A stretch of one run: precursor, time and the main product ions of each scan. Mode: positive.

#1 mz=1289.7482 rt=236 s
[m/z 462.2670 | rel 22; m/z 480.2772 | rel 100; m/z 481.2778 | rel 30; m/z 482.2750 | rel 14; m/z 498.2885 | rel 53; m/z 512.2685 | rel 24; m/z 516.2970 | rel 39; m/z 1031.6011 | rel 49; m/z 1032.6011 | rel 30; m/z 1033.6024 | rel 13]

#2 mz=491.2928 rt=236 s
[m/z 126.0270 | rel 9; m/z 150.1233 | rel 5; m/z 157.1066 | rel 4; m/z 159.1156 | rel 4; m/z 173.1353 | rel 5; m/z 208.0683 | rel 6; m/z 351.2301 | rel 7; m/z 366.2775 | rel 48; m/z 367.2775 | rel 17; m/z 491.2919 | rel 100]

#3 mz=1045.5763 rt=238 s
[m/z 335.2352 | rel 14; m/z 460.2497 | rel 42; m/z 478.2594 | rel 100; m/z 479.2627 | rel 26; m/z 496.2720 | rel 80; m/z 497.2763 | rel 26; m/z 514.2814 | rel 60; m/z 515.2861 | rel 14; m/z 532.2945 | rel 34; m/z 536.2662 | rel 31]

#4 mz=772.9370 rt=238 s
[m/z 335.2367 | rel 24; m/z 460.2497 | rel 30; m/z 462.2603 | rel 12; m/z 478.2620 | rel 54; m/z 479.2679 | rel 16; m/z 480.2685 | rel 15; m/z 496.2724 | rel 100; m/z 497.2738 | rel 30; m/z 514.2814 | rel 53; m/z 515.2875 | rel 14]

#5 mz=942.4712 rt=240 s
[m/z 335.2377 | rel 47; m/z 349.2390 | rel 36; m/z 429.1946 | rel 21; m/z 460.2523 | rel 41; m/z 462.2669 | rel 20; m/z 478.2644 | rel 52; m/z 480.2739 | rel 26; m/z 496.2700 | rel 100; m/z 497.2783 | rel 36; m/z 514.2852 | rel 28]

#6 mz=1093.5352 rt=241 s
[m/z 462.2630 | rel 23; m/z 464.2812 | rel 100; m/z 465.2876 | rel 26; m/z 478.2592 | rel 17; m/z 480.2738 | rel 34; m/z 482.2917 | rel 24; m/z 496.2725 | rel 64; m/z 497.2750 | rel 19; m/z 498.2844 | rel 17; m/z 514.2848 | rel 45]

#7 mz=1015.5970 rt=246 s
[m/z 337.2525 | rel 18; m/z 462.2661 | rel 100; m/z 463.2695 | rel 30; m/z 464.2721 | rel 12; m/z 480.2756 | rel 38; m/z 481.2791 | rel 10; m/z 496.2704 | rel 8; m/z 498.2878 | rel 22; m/z 499.2904 | rel 5; m/z 516.2993 | rel 7]

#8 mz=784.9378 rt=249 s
[m/z 337.2513 | rel 20; m/z 462.2646 | rel 98; m/z 463.2689 | rel 29; m/z 480.2772 | rel 47; m/z 498.2850 | rel 23; m/z 502.2567 | rel 11; m/z 520.2651 | rel 20; m/z 538.2785 | rel 100; m/z 539.2826 | rel 30; m/z 540.2755 | rel 11]

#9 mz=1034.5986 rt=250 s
[m/z 337.2517 | rel 14; m/z 462.2660 | rel 100; m/z 463.2688 | rel 33; m/z 464.2670 | rel 10; m/z 480.2760 | rel 49; m/z 481.2793 | rel 16; m/z 498.2864 | rel 32; m/z 499.2902 | rel 10; m/z 516.2965 | rel 20; m/z 517.3018 | rel 7]

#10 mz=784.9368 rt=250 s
[m/z 337.2557 | rel 18; m/z 462.2670 | rel 91; m/z 463.2687 | rel 30; m/z 480.2753 | rel 33; m/z 498.2854 | rel 17; m/z 516.2963 | rel 16; m/z 520.2690 | rel 21; m/z 538.2792 | rel 100; m/z 539.2849 | rel 32; m/z 540.2761 | rel 11]

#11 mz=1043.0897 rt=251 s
[m/z 462.2660 | rel 63; m/z 463.2639 | rel 20; m/z 480.2776 | rel 54; m/z 498.2866 | rel 65; m/z 516.2988 | rel 75; m/z 517.3051 | rel 26; m/z 538.2799 | rel 100; m/z 539.2828 | rel 30; m/z 1031.5929 | rel 30; m/z 1032.6000 | rel 18]

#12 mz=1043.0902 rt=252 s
[m/z 462.2676 | rel 51; m/z 463.2691 | rel 17; m/z 480.2762 | rel 24; m/z 498.2877 | rel 42; m/z 516.2984 | rel 92; m/z 517.3000 | rel 30; m/z 538.2807 | rel 100; m/z 539.2834 | rel 30; m/z 1031.5955 | rel 22; m/z 1032.6003 | rel 15]

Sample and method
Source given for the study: animalia
MS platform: maXis
Preparation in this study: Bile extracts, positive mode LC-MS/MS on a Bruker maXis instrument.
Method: positive mode LC-MS/MS, maXis
Material: bile
Project: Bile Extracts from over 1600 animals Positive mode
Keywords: Bile Acids, Animals, Bile Salts
MassIVE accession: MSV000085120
